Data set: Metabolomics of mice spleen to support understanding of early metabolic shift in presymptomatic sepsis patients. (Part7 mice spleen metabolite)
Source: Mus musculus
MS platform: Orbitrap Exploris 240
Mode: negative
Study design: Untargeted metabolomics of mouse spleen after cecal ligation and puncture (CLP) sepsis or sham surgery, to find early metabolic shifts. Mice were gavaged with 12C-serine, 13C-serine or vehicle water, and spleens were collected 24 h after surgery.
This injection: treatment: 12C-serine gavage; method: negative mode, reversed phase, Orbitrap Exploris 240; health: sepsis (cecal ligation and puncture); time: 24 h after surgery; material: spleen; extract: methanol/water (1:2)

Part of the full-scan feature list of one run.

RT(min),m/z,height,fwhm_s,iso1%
7.40,255.062,9.4e4,3,-
7.41,223.028,3.1e5,3,-
7.41,625.430,1.3e5,2,-
7.41,739.423,9.6e4,3,-
7.41,241.039,8.0e4,5,-
7.41,661.407,7.9e4,3,-
7.41,688.426,6.8e4,3,-
7.42,491.301,3.5e5,3,21
7.42,455.324,2.9e5,3,26
7.42,518.320,2.8e5,3,25
7.42,287.198,2.3e5,3,-
7.42,185.082,1.1e5,4,-
7.42,514.307,9.8e4,2,-
7.43,554.393,1.8e5,3,-
7.43,210.077,8.1e4,3,-
7.44,309.101,3.9e5,3,14
7.46,299.027,2.7e5,3,20
7.46,415.954,6.5e4,3,-
7.46,431.030,5.9e4,5,-
7.49,165.979,1.7e5,3,-
7.49,159.103,6.6e4,3,-
7.51,201.113,3.6e5,3,12
7.52,168.103,6.5e4,3,-
7.53,384.861,7.2e4,68,-
7.54,185.118,7.9e4,3,-
7.54,269.086,6.0e4,3,-
7.55,188.951,1.2e5,3,-
7.55,190.949,8.7e4,3,-
7.55,144.962,8.0e4,3,-
7.55,294.065,5.9e4,3,-
7.56,228.160,2.3e5,3,-
7.58,417.213,6.1e4,4,-
7.59,250.976,2.3e5,3,-
7.59,134.987,1.5e5,3,-
7.59,345.155,1.1e5,3,-
7.59,152.035,7.8e4,3,-
7.59,287.150,6.9e4,3,-
7.64,309.101,3.3e5,3,13
7.64,221.082,7.9e4,3,-
7.65,369.228,5.2e4,3,-
7.68,215.129,3.4e5,3,-
7.68,299.198,2.8e5,3,-
7.68,431.229,1.8e5,4,29
7.68,413.191,6.1e4,3,-
7.69,329.085,8.8e4,3,-
7.69,403.954,6.3e4,12,34
7.73,387.099,2.0e5,3,-
7.73,199.134,1.6e5,3,-
7.73,173.118,7.9e4,5,-
7.73,433.104,7.9e4,3,-
7.73,146.966,7.2e4,149,-
7.74,297.047,4.5e5,3,-
7.74,281.027,1.6e5,3,-
7.74,405.942,8.5e4,2,-
7.74,298.047,7.8e4,3,-
7.74,299.044,6.0e4,4,-
7.76,416.207,1.1e5,3,-
7.76,223.902,7.6e4,10,-
7.76,348.220,7.3e4,3,-
7.77,530.867,6.7e4,80,-
7.77,329.234,6.2e4,5,-
7.78,394.890,4.3e5,89,-
7.78,327.164,5.3e4,7,-
7.79,459.981,1.3e5,3,-
7.79,253.144,9.4e4,3,-
7.80,193.087,1.0e5,4,-
7.82,396.960,3.2e5,3,25
7.82,381.987,2.2e5,3,-
7.82,451.970,1.3e5,3,-
7.82,371.958,9.3e4,3,-
7.82,355.029,8.7e4,3,-
7.83,476.831,5.7e4,76,-
7.83,365.922,5.6e4,3,-
7.85,119.908,2.1e5,11,-
7.86,316.948,1.1e5,90,-
7.86,229.145,8.7e4,3,-
7.86,355.158,5.6e4,7,-
7.88,102.949,3.5e5,26,-
7.91,488.238,3.4e5,3,28
7.91,420.251,9.0e4,3,-
7.91,437.240,7.7e4,3,-
7.93,325.833,5.4e4,9,-
7.94,540.822,2.2e5,91,-
7.97,428.070,2.0e5,3,-
7.97,418.041,1.1e5,3,-
7.97,223.134,9.9e4,2,-
7.97,430.067,7.2e4,3,-
7.97,236.105,5.9e4,3,-
7.98,438.098,1.9e5,3,-
7.98,239.067,9.3e4,5,-
7.98,407.169,7.4e4,4,-
8.00,435.206,1.1e5,3,-
8.00,102.934,7.9e4,36,-
8.01,101.941,3.0e5,71,-
8.01,186.904,1.5e5,9,-
8.01,223.901,1.0e5,13,-
8.01,219.951,8.8e4,27,-
8.01,200.859,8.2e4,3,-
8.01,241.914,8.1e4,4,-
8.01,194.924,5.9e4,63,-
8.01,452.923,5.7e4,53,-
8.02,239.129,3.1e5,3,-
8.02,119.908,2.4e5,11,-
8.02,446.161,5.8e4,31,-
8.02,610.810,5.4e4,65,-
8.03,331.249,2.5e5,3,-
8.03,223.901,9.9e4,12,-
8.04,194.082,1.0e5,3,-
8.04,473.996,8.5e4,7,44
8.06,243.160,1.6e5,3,-
8.06,195.874,8.2e4,47,-
8.08,620.764,1.0e5,81,-
8.08,686.752,8.3e4,80,-
8.08,411.881,5.6e4,55,-
8.09,435.206,9.3e4,5,-
8.09,682.150,9.0e4,3,46
8.09,646.189,8.8e4,3,-
8.09,658.173,7.7e4,3,-
8.10,601.323,1.1e5,3,-
8.11,390.044,3.5e5,3,-
8.11,380.015,2.7e5,3,-
8.11,334.010,1.5e5,3,-
8.11,344.038,1.2e5,3,-
8.11,382.012,1.1e5,2,-
8.11,362.049,9.9e4,3,-
8.11,462.889,7.9e4,28,-
8.12,227.165,1.5e5,3,-
8.12,346.054,1.1e5,4,-
8.12,394.085,6.0e4,3,-
8.12,404.114,5.4e4,3,-
8.13,336.026,8.2e4,3,-
8.13,164.836,5.7e4,47,-
8.14,411.306,1.1e5,3,-
8.14,102.934,8.4e4,13,-
8.16,102.949,3.7e5,14,-
8.16,371.901,1.0e5,76,-
8.19,163.897,1.4e5,26,-
8.19,212.911,1.2e5,7,-
8.19,200.859,1.1e5,3,-
8.19,145.923,9.6e4,10,-
8.20,180.973,4.1e5,81,-
8.20,213.915,3.8e5,63,-
8.20,238.937,1.1e5,57,-
8.20,656.715,7.8e4,50,-
8.20,484.834,5.4e4,65,-
8.21,248.904,2.9e5,61,-
8.21,174.908,7.9e4,57,-
8.21,219.950,7.1e4,8,-
8.21,470.838,7.0e4,78,-
8.21,190.934,6.9e4,55,-
8.21,688.753,5.8e4,56,-
8.22,324.881,5.5e4,22,-
8.23,133.907,1.4e5,65,-
8.24,194.082,3.2e5,3,-
8.24,792.690,9.5e4,60,-
8.24,622.707,6.2e4,63,-
8.25,316.875,7.3e4,103,-
8.26,226.966,8.7e4,82,-
8.26,353.849,5.8e4,55,-
8.27,223.901,1.5e5,17,-
8.27,474.835,1.3e5,92,-
8.27,406.847,6.0e4,85,-
8.29,618.764,2.0e5,81,-
8.29,470.979,1.9e5,3,-
8.29,456.006,1.3e5,3,-
8.29,525.989,1.1e5,3,-
8.29,148.919,6.4e4,71,-
8.30,514.893,6.9e4,28,-
8.31,608.809,1.2e5,81,-
8.31,396.891,8.7e4,82,-
8.32,375.843,6.1e4,57,-
8.32,589.762,5.8e4,73,-
8.33,297.827,6.7e4,46,-
8.33,190.888,5.6e4,44,-
8.33,205.883,5.3e4,38,-
8.35,289.934,2.3e5,59,-
8.35,123.902,2.0e5,65,-
8.35,252.916,1.8e5,59,-
8.35,443.831,1.2e5,80,-
8.35,209.923,6.6e4,8,-
8.36,462.878,1.1e5,25,-
8.36,542.822,9.1e4,82,-
8.36,660.824,5.7e4,32,-
8.36,206.855,5.2e4,48,-
8.37,242.944,1.7e5,73,-
8.37,456.861,1.4e5,63,-
8.37,185.845,1.1e5,62,-
8.37,462.805,8.4e4,102,-
8.37,439.889,7.2e4,33,-
8.37,676.797,6.7e4,32,-
8.37,216.883,5.9e4,46,-
8.37,362.941,5.6e4,26,-
8.37,210.867,5.4e4,66,-
8.37,204.018,5.3e4,49,-
8.38,233.861,8.3e4,57,-
8.38,151.884,6.2e4,49,-
8.39,235.858,5.6e4,37,-
8.41,471.837,6.2e4,80,-
8.42,343.260,2.8e5,4,22
8.42,223.902,1.2e5,11,-
